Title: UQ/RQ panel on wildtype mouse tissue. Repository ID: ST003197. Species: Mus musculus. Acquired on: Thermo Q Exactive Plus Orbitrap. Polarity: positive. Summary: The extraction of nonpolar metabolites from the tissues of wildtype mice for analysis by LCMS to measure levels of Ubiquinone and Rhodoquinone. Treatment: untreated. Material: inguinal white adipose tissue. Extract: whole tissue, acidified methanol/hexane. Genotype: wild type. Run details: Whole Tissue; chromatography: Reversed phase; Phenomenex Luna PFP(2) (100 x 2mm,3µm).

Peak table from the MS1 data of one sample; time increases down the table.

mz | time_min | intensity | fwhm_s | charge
605.5 | 0.73 | 1.2e4 | 2 | 1
603.5 | 0.74 | 1.1e4 | 3 | -
833.4 | 0.75 | 9.9e3 | 3 | -
680.5 | 0.75 | 9.5e3 | 2 | -
605.5 | 0.77 | 1.3e4 | 2 | -
703.6 | 0.78 | 1.3e4 | 5 | -
761.6 | 0.78 | 1.1e4 | 14 | -
634.5 | 0.79 | 1.2e4 | 21 | -
603.5 | 0.80 | 1.4e4 | 3 | 1
605.5 | 0.81 | 1.2e4 | 3 | -
605.5 | 0.83 | 1.5e4 | 0 | 1
703.6 | 0.83 | 1.4e4 | 3 | -
603.5 | 0.85 | 1.5e4 | 3 | -
605.5 | 0.85 | 1.2e4 | 1 | 1
766.5 | 0.85 | 1.3e4 | 2 | -
840.6 | 0.86 | 1.8e4 | 2 | 1
605.6 | 0.87 | 1.3e4 | 3 | 1
603.5 | 0.88 | 1.5e4 | 2 | -
619.5 | 0.88 | 1.0e4 | 1 | 1
789.5 | 0.89 | 2.9e4 | 1 | -
766.5 | 0.89 | 1.5e4 | 6 | -
688.6 | 0.89 | 1.4e4 | 2 | 1
754.5 | 0.90 | 9.3e3 | 2 | -
603.5 | 0.90 | 1.3e4 | 1 | -
815.7 | 0.90 | 9.3e3 | 1 | -
703.6 | 0.91 | 1.4e4 | 17 | -
605.5 | 0.91 | 1.3e4 | 1 | 1
603.5 | 0.92 | 1.5e4 | 1 | 1
836.5 | 0.92 | 1.1e4 | 10 | -
760.6 | 0.92 | 2.1e4 | 3 | -
815.7 | 0.94 | 8.8e3 | 2 | 1
603.5 | 0.94 | 1.6e4 | 2 | -
605.6 | 0.95 | 1.3e4 | 2 | 1
601.5 | 0.95 | 1.9e4 | 8 | -
603.5 | 0.96 | 1.6e4 | 3 | -
732.6 | 0.97 | 1.5e4 | 4 | 1
610.2 | 0.98 | 1.3e4 | 26 | -
628.5 | 0.99 | 9.8e3 | 24 | -
766.5 | 0.99 | 1.6e4 | 23 | 1
688.5 | 1.00 | 1.9e4 | 3 | 1
605.5 | 1.01 | 1.4e4 | 1 | -
620.4 | 1.02 | 1.7e4 | 30 | -
663.5 | 1.02 | 3.1e4 | 23 | -
644.5 | 1.02 | 3.0e4 | 3 | 1
605.5 | 1.03 | 1.4e4 | 3 | -
758.6 | 1.04 | 1.6e4 | 63 | -
603.5 | 1.04 | 1.6e4 | 3 | 1
787.6 | 1.04 | 9.5e3 | 13 | -
678.5 | 1.05 | 1.5e4 | 8 | -
600.5 | 1.05 | 3.1e4 | 2 | -
603.5 | 1.05 | 1.3e4 | 1 | 1
603.5 | 1.06 | 1.4e4 | 1 | -
603.5 | 1.08 | 1.6e4 | 1 | -
605.5 | 1.09 | 1.4e4 | 1 | -
746.6 | 1.10 | 1.6e4 | 5 | -
641.4 | 1.10 | 1.0e4 | 1 | -
634.5 | 1.10 | 1.6e4 | 20 | -
605.5 | 1.11 | 1.4e4 | 1 | 1
702.5 | 1.11 | 1.1e4 | 2 | -
605.5 | 1.12 | 1.3e4 | 1 | 1
702.5 | 1.13 | 1.8e4 | 2 | -
605.5 | 1.13 | 1.4e4 | 1 | -
703.6 | 1.14 | 1.5e4 | 12 | -
702.5 | 1.14 | 1.6e4 | 1 | -
734.6 | 1.14 | 1.6e4 | 78 | -
601.5 | 1.14 | 1.6e4 | 29 | -
603.5 | 1.15 | 1.6e4 | 3 | -
605.5 | 1.15 | 1.4e4 | 1 | 1
761.6 | 1.15 | 1.2e4 | 17 | -
659.5 | 1.16 | 1.1e4 | 2 | -
685.3 | 1.16 | 9.0e3 | 1 | -
658.5 | 1.17 | 3.1e4 | 3 | -
836.5 | 1.17 | 1.1e4 | 16 | -
603.5 | 1.18 | 1.5e4 | 1 | -
614.5 | 1.20 | 3.8e4 | 1 | -
603.5 | 1.20 | 1.4e4 | 2 | -
615.5 | 1.21 | 1.7e4 | 3 | -
605.5 | 1.21 | 1.5e4 | 3 | -
614.5 | 1.22 | 4.6e4 | 2 | -
603.5 | 1.24 | 1.7e4 | 2 | 1
836.5 | 1.24 | 1.1e4 | 17 | -
663.5 | 1.25 | 3.9e4 | 50 | 1
605.5 | 1.26 | 1.3e4 | 2 | -
760.6 | 1.28 | 2.4e4 | 18 | -
605.5 | 1.28 | 1.4e4 | 1 | -
605.5 | 1.29 | 1.5e4 | 1 | 1
610.2 | 1.30 | 1.1e4 | 4 | -
603.5 | 1.30 | 1.4e4 | 3 | -
716.5 | 1.31 | 1.1e4 | 8 | -
605.5 | 1.32 | 1.5e4 | 3 | -
603.5 | 1.32 | 1.4e4 | 1 | 1
761.6 | 1.33 | 1.1e4 | 24 | -
627.5 | 1.34 | 1.7e4 | 28 | -
603.5 | 1.35 | 1.5e4 | 2 | 1
605.5 | 1.36 | 1.4e4 | 1 | 1
672.5 | 1.36 | 1.4e4 | 5 | 1
603.5 | 1.36 | 1.6e4 | 1 | -
815.7 | 1.37 | 8.7e3 | 2 | -
605.5 | 1.38 | 1.4e4 | 1 | 1
703.6 | 1.38 | 1.1e4 | 15 | -
